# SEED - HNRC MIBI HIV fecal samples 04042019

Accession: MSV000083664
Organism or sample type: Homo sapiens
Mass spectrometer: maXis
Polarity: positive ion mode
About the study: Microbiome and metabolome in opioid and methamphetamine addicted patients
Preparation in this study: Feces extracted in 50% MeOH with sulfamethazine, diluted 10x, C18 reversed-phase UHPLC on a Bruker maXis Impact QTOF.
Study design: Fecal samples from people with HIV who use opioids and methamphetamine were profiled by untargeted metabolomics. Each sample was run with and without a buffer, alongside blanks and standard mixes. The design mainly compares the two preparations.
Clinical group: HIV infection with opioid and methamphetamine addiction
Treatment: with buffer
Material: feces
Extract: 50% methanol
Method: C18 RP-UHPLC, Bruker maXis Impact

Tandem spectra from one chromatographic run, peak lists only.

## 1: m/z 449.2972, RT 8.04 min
109.1028 5
337.1614 5
368.3635 7
446.2769 19
447.2874 14
449.2959 100

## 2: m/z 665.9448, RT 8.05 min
89.0641 59
95.0886 28
131.0733 29
133.0893 79
177.0937 100
233.1958 35
236.0769 26
277.2175 66
339.2869 26
522.5352 60
624.3888 57
624.8898 31

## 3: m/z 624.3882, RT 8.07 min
477.9937 4
540.0095 11
622.0335 100
624.3877 8

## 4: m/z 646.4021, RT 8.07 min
89.0604 3
133.0867 9
643.4230 4
644.0199 5
646.4019 100

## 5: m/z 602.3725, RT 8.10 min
184.2079 3
239.1075 2
319.1988 3
325.2123 4
337.2074 5
602.3709 100

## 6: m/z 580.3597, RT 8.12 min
184.0737 10
519.2639 4
578.4165 4
580.3587 100

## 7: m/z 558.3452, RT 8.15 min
135.0816 4
558.3449 100

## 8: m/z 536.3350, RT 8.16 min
164.0093 6
497.2771 12
536.3331 100

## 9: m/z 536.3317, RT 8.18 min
120.9641 13
164.0138 13
497.2803 16
536.3304 100

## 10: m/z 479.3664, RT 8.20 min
80.9485 3
143.0170 5
155.0163 7
437.3431 6
477.3272 3
479.3667 100

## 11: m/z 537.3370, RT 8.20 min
120.9694 7
164.0070 6
283.2727 4
391.3267 4
479.3514 7
497.2784 6
535.2725 35
537.3421 100

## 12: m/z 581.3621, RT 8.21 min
111.1167 3
290.1786 3
301.2101 9
325.2140 3
411.1848 4
579.3520 5
581.3640 100

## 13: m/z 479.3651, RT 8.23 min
137.0586 7
155.0167 10
251.0447 5
438.3456 5
479.3676 100

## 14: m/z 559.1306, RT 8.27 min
128.9565 5
223.0657 18
224.0636 8
225.0598 7
226.0423 7
227.0438 7
281.0483 8
283.0488 5
287.0084 9
299.0672 7
301.0586 10
301.2097 10
302.0542 6
355.0681 7
356.0746 5
357.0644 18
358.0706 8
559.1327 100

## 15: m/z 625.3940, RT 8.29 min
477.9900 5
540.0060 11
622.0291 100
623.0316 24
625.3920 5

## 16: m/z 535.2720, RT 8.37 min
164.0083 5
165.0945 2
282.2777 3
285.0085 4
355.0686 4
397.3650 4
398.3700 3
435.2585 4
436.2618 2
447.2165 6
461.2405 5
496.2875 4
497.3027 3
506.2371 3
507.2807 13
508.2873 4
521.2519 2
533.3932 2
535.2706 100

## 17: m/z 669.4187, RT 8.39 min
133.0883 3
327.2282 8
553.4119 4
554.4258 4
666.4302 5
667.4651 5
669.4180 100

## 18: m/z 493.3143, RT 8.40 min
127.0359 3
184.0746 4
291.2048 3
362.1880 6
418.2516 4
491.3319 5
491.3791 3
493.3154 100

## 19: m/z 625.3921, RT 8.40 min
477.9898 5
540.0065 11
558.0186 4
622.0291 100
623.0321 26
625.3925 4

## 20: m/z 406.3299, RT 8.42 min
293.1397 14
321.2071 25
339.2233 50
340.2205 11
357.2304 18
360.3239 100
406.3290 40

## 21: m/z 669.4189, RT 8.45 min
327.2266 4
666.4875 4
669.4157 100

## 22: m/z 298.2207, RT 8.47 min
115.0084 10
242.1578 7
298.2196 100

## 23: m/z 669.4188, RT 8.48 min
216.1712 3
669.4205 100

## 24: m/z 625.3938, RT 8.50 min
477.9877 4
540.0051 12
622.0290 100
623.0325 25
625.3936 4

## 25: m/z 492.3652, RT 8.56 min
292.1863 88
293.1957 8
421.3380 14
422.3332 8
492.3638 100

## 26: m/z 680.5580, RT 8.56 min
129.0704 5
163.1133 5
211.1299 5
212.2390 100
213.2422 12
233.1879 12
254.2596 90
255.2633 37
277.2149 15
278.2169 7
321.2453 7
680.5596 25

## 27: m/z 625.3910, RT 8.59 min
477.9885 5
540.0069 11
558.0150 4
622.0287 100
623.0319 26
625.3928 7

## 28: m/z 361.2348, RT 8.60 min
149.0220 5
184.8884 12
361.2346 100

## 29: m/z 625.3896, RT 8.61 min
477.9887 5
540.0068 12
622.0282 100
623.0303 25
625.3909 6

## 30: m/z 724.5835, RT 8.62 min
133.0857 6
212.2383 58
213.2400 12
233.1904 11
254.2593 100
255.2609 13
277.2156 15
550.5555 8
724.5833 40
